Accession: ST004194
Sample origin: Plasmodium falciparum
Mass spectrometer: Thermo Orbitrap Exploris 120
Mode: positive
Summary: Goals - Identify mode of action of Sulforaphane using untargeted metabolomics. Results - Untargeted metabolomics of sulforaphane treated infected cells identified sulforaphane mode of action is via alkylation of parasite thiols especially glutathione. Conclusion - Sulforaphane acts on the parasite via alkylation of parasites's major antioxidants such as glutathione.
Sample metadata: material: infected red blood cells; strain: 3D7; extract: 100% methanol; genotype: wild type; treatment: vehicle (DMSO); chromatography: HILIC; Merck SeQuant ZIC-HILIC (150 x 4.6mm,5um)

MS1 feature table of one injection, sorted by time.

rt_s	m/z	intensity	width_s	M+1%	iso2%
467	489.767	4.2e5	16	-	-
467	370.209	3.1e5	24	-	-
467	277.199	2.4e5	88	-	-
468	213.095	5.0e5	12	-	-
468	490.268	4.9e5	15	-	-
468	690.289	3.4e5	26	-	-
468	384.188	3.4e5	32	-	-
468	812.672	3.3e5	14	-	-
468	215.094	2.5e5	55	-	-
469	567.281	4.3e5	15	-	-
469	684.183	3.2e5	9	-	-
469	158.096	2.5e5	7	-	-
469	329.182	1.1e6	14	-	-
469	759.223	3.0e5	109	-	-
469	760.221	2.6e5	96	-	-
469	906.685	2.5e5	15	-	-
470	511.288	7.1e5	17	45	-
470	760.538	6.7e5	11	-	-
470	192.138	4.4e5	26	-	-
470	684.382	4.0e5	10	-	-
470	684.282	3.5e5	9	-	-
470	103.054	3.0e5	6	-	-
470	557.239	2.8e5	12	-	-
470	239.174	2.7e5	6	-	-
470	924.900	2.5e5	7	-	-
470	740.522	2.4e5	7	-	-
471	923.399	6.8e5	15	70	-
471	880.382	6.1e5	14	-	-
471	499.405	5.9e5	44	-	-
471	685.802	5.2e5	19	68	-
471	797.843	4.8e5	13	-	-
471	239.142	3.3e5	12	-	-
471	812.616	2.7e5	15	-	-
472	213.178	2.6e5	25	-	-
472	273.656	2.2e5	6	-	-
473	319.140	5.8e5	16	-	-
473	699.256	2.7e5	25	-	-
474	239.087	7.8e5	9	-	-
474	239.130	5.5e5	10	-	-
474	212.103	5.1e5	5	-	-
474	679.548	4.9e5	9	-	-
474	798.344	4.3e5	8	-	-
474	348.257	2.9e5	11	-	-
474	472.377	2.7e5	8	-	-
474	726.791	2.4e5	7	-	-
474	389.812	2.3e5	7	-	-
475	245.186	4.8e5	50	-	-
475	546.304	2.8e5	11	-	-
475	477.163	2.5e5	16	-	-
476	244.111	1.0e6	15	-	-
476	760.646	8.2e5	8	-	-
476	760.869	7.5e5	7	-	-
476	453.376	2.7e5	8	-	-
476	680.354	2.6e5	10	-	-
477	302.125	1.0e6	6	-	-
477	235.075	8.0e5	26	-	-
477	452.199	5.8e5	32	-	-
477	340.246	5.1e5	32	-	-
477	231.251	4.7e5	12	-	-
477	212.088	4.6e5	12	-	-
477	213.095	4.5e5	36	-	-
477	245.150	2.9e5	11	-	-
477	455.217	2.9e5	7	-	-
477	125.071	2.3e5	10	-	-
478	926.391	6.1e5	39	-	-
478	939.897	6.1e5	6	-	-
478	307.212	3.0e5	16	-	-
478	491.300	2.7e5	23	-	-
479	684.682	6.0e5	3	-	-
479	182.104	5.4e5	12	-	-
479	376.148	4.5e5	14	-	-
479	526.373	4.4e5	8	-	-
479	941.398	3.0e5	5	-	-
479	435.332	2.6e5	7	-	-
479	238.099	2.6e5	25	-	-
479	477.187	1.2e6	7	-	-
479	651.339	4.2e5	19	-	-
479	383.139	3.7e5	14	-	-
479	542.428	2.7e5	7	-	-
480	499.187	2.0e6	50	23	-
480	475.326	1.9e6	32	35	-
480	581.341	6.3e5	10	-	-
480	927.395	3.1e5	8	-	-
481	760.424	1.1e6	10	103	-
481	138.043	9.3e5	12	-	-
481	273.084	9.1e5	7	-	-
481	855.351	8.8e5	7	-	-
481	916.447	5.1e5	6	-	-
481	168.077	4.6e5	15	-	-
481	473.174	4.5e5	10	-	-
481	538.163	3.3e5	7	-	-
481	977.257	3.3e5	5	-	-
481	698.544	3.1e5	11	-	-
481	182.190	2.7e5	31	-	-
482	976.388	7.7e5	37	-	-
482	239.086	7.7e5	4	-	-
482	124.087	4.4e5	21	-	-
482	845.343	3.5e5	8	-	-
482	905.680	3.3e5	20	-	-
482	466.197	3.2e5	6	-	-
